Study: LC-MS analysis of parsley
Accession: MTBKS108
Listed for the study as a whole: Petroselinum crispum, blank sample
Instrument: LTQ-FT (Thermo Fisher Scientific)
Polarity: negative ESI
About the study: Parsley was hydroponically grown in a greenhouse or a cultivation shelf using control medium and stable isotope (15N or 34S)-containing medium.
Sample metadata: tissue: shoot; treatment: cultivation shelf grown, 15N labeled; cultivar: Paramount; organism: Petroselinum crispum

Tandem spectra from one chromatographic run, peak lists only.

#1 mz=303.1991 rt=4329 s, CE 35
- +++ (30-100%): 285.218
- + (0-5%): 287.157

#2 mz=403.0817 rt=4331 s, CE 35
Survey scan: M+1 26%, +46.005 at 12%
- +++ (30-100%): 217.079	371.117	372.204
- ++ (5-30%): 184.997	186.026	218.093	257.052	299.212	300.231	327.176	328.092	329.163	330.182	359.069
- + (0-5%): 132.942	157.021	187.054	187.988	258.163	331.149	339.300	357.248	360.268	385.412

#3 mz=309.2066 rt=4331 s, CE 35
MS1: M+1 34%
- +++ (30-100%): 291.286
- ++ (5-30%): 171.107	209.247	265.187
- + (0-5%): 201.108	229.142	247.264	251.156	273.194

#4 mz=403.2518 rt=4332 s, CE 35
- +++ (30-100%): 217.038	371.101
- ++ (5-30%): 185.009	257.139	299.098	327.183	329.135	359.281
- + (0-5%): 157.048	330.198	357.217

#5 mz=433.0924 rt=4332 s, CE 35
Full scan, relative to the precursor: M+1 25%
- +++ (30-100%): 401.179
- ++ (5-30%): 201.069	215.041	217.018	247.003	329.020	359.119	369.293	373.282	386.127	387.052	389.168
- + (0-5%): 185.106	357.183	360.104	415.326	418.096

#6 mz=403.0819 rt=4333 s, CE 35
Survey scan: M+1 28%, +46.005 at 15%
- +++ (30-100%): 372.070
- ++ (5-30%): 185.056	186.049	217.101	218.092	258.201	300.182	328.116	330.107	360.151	371.094	385.312
- + (0-5%): 157.196	157.919	257.115	299.184	327.036	328.938	331.155	339.336	354.220	357.245	358.175	386.212

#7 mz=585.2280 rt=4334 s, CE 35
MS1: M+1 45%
- +++ (30-100%): 497.489	541.356
- ++ (5-30%): 540.707
- + (0-5%): 496.279	567.401

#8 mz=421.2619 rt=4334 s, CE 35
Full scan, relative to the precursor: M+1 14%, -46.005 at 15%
- +++ (30-100%): 339.279	357.323	375.359	403.200
- ++ (5-30%): 185.018	198.992	224.900	243.256	277.170	293.027	321.368	337.099	351.256	353.319	355.969	362.299	369.297	377.247	385.307	387.448	394.365
- + (0-5%): 138.981	161.126	177.137	315.250	343.344	345.099	378.079

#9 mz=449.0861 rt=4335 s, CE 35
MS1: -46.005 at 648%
- +++ (30-100%): 153.004	251.190	280.239	385.159	403.024	413.306	431.027	432.013
- ++ (5-30%): 171.088	277.115	280.914	287.334	324.121	325.261	344.861	345.671	349.120	361.442	373.278	374.152	417.254	419.453	429.236
- + (0-5%): 223.907	236.042	355.181	365.055	433.233

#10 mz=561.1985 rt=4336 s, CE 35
- +++ (30-100%): 325.349	515.244
- ++ (5-30%): 195.129	197.092	268.900	291.305	314.228	324.389	357.959	360.786	443.822	486.478	496.842	498.829	523.351	525.401	543.206
- + (0-5%): 327.291	412.353	481.345	505.278	517.359

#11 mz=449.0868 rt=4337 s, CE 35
- +++ (30-100%): 152.956	251.134	279.191	402.305	403.279	404.998	431.119
- ++ (5-30%): 233.292	265.073	299.350	308.192	331.224	343.383	361.161	362.369	363.322	363.971	369.157	370.201	373.373	385.248	387.417	391.221	406.104	410.987	412.206	418.386	432.247

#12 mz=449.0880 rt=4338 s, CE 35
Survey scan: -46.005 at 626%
- +++ (30-100%): 224.923	251.277	309.367	321.316	325.348	402.186	403.247	404.862	413.145	431.449
- ++ (5-30%): 212.061	303.048	306.970	317.100	323.386	360.401	365.125	368.152	375.292	379.296	384.318	387.407	389.285	394.868	415.369	421.502	429.365	444.526

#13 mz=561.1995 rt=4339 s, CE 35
- +++ (30-100%): 187.002	262.299	268.935	325.160	477.106	488.545	514.584	515.405	517.130	529.319	543.241
- ++ (5-30%): 283.214	299.994	316.121	361.003	381.258	395.194	427.307	446.945	466.295	469.393	475.183	497.261	501.165	519.151	520.366	535.040	542.145

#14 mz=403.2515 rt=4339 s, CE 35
- +++ (30-100%): 217.109	371.176
- ++ (5-30%): 184.999	256.996	299.239	327.095	329.056	357.197	359.249
- + (0-5%): 157.032	187.034	291.196	330.238	339.268	343.131

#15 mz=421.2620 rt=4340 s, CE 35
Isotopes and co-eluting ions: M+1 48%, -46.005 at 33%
- +++ (30-100%): 325.187	339.371	341.064	357.264	375.048	377.339	403.316
- ++ (5-30%): 143.168	171.073	185.184	269.224	284.013	289.207	302.841	322.059	329.370	337.266	342.845	359.301	362.421	363.304	365.118	373.815	375.699	378.045	379.103	405.375	406.278

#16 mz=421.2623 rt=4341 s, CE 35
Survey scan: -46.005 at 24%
- +++ (30-100%): 339.229	357.298	374.924
- ++ (5-30%): 280.692	325.375	343.375	390.873	393.091	403.445
- + (0-5%): 159.981	213.163	271.202	288.944	299.290	319.961	321.206	323.181	327.215	349.315	359.042	368.319	389.899	401.098	404.394

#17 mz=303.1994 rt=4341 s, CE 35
- +++ (30-100%): 285.206
- + (0-5%): 287.250

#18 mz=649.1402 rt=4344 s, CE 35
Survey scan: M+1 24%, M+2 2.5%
- +++ (30-100%): 605.240
- ++ (5-30%): 556.738	577.439	587.102
- + (0-5%): 489.244	532.225	562.930	583.565	603.331	616.399	631.689

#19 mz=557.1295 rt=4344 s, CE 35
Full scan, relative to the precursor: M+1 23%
- +++ (30-100%): 513.196
- + (0-5%): 349.114	539.322

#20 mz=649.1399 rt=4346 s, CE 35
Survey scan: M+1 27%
- +++ (30-100%): 605.355
- ++ (5-30%): 580.813	602.476	630.737
- + (0-5%): 447.203	506.966	548.377	575.900	576.810	590.494	604.350	617.514	621.336	628.310	631.520

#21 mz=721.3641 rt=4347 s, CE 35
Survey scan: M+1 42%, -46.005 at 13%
- +++ (30-100%): 675.146
- ++ (5-30%): 397.247	463.422	465.375	471.570	483.527	677.773	703.169
- + (0-5%): 363.331	391.204	466.532	512.827	535.128	553.046	579.955	591.256	614.792	618.772	623.854	635.972	641.880	658.568	661.739	693.335	702.432	711.755	712.722

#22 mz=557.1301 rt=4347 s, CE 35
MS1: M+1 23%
- +++ (30-100%): 513.194
- + (0-5%): 325.262	471.307

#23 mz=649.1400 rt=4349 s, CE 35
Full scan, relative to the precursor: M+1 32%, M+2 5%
- +++ (30-100%): 605.230
- ++ (5-30%): 577.419	603.091	630.866	631.479
- + (0-5%): 201.226	408.365	533.564	561.540	562.992	616.144	627.442

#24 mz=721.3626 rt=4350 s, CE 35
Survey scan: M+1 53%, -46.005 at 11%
- +++ (30-100%): 675.320
- ++ (5-30%): 397.114	483.522	571.308	649.227	703.549
- + (0-5%): 255.267	356.078	377.114	378.996	391.270	409.398	447.337	459.776	465.328	535.735	547.524	555.638	562.974	566.404	619.065	635.440	643.626	663.772	677.308	691.361	698.190

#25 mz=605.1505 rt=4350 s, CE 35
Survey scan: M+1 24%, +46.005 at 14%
- +++ (30-100%): 269.120	545.277	563.309
- ++ (5-30%): 311.228	473.240
- + (0-5%): 401.311	431.325	443.105	455.397	520.967	561.457

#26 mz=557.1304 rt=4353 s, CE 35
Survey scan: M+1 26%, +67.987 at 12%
- +++ (30-100%): 513.264
- + (0-5%): 247.057	299.039	471.113	510.332	539.048

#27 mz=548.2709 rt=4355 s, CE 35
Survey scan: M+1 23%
- +++ (30-100%): 247.921	433.410	441.160	483.700	486.024	493.991	502.162	504.239	518.842	520.978	530.290
- ++ (5-30%): 309.899	386.263	449.241	450.337	474.034	519.535	526.186	529.406	531.306	536.950

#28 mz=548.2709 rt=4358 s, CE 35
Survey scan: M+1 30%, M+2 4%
- +++ (30-100%): 462.231	502.435	504.308	528.563
- ++ (5-30%): 276.230	339.018	452.143	501.209	530.044	530.660	534.360

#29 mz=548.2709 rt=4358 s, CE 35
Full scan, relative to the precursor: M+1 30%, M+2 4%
- +++ (30-100%): 289.990	341.804	409.188	421.370	453.365	474.297	503.334	505.208	513.307	531.282
- ++ (5-30%): 221.230	311.263	371.266	441.284	531.895

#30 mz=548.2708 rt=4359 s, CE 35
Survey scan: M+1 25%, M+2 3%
- +++ (30-100%): 324.336	403.443	452.290	479.937	490.370	502.058	503.197	505.496	512.391	517.905	520.029	530.672
- ++ (5-30%): 207.996	329.324	366.346	439.161	486.147	504.347	529.821
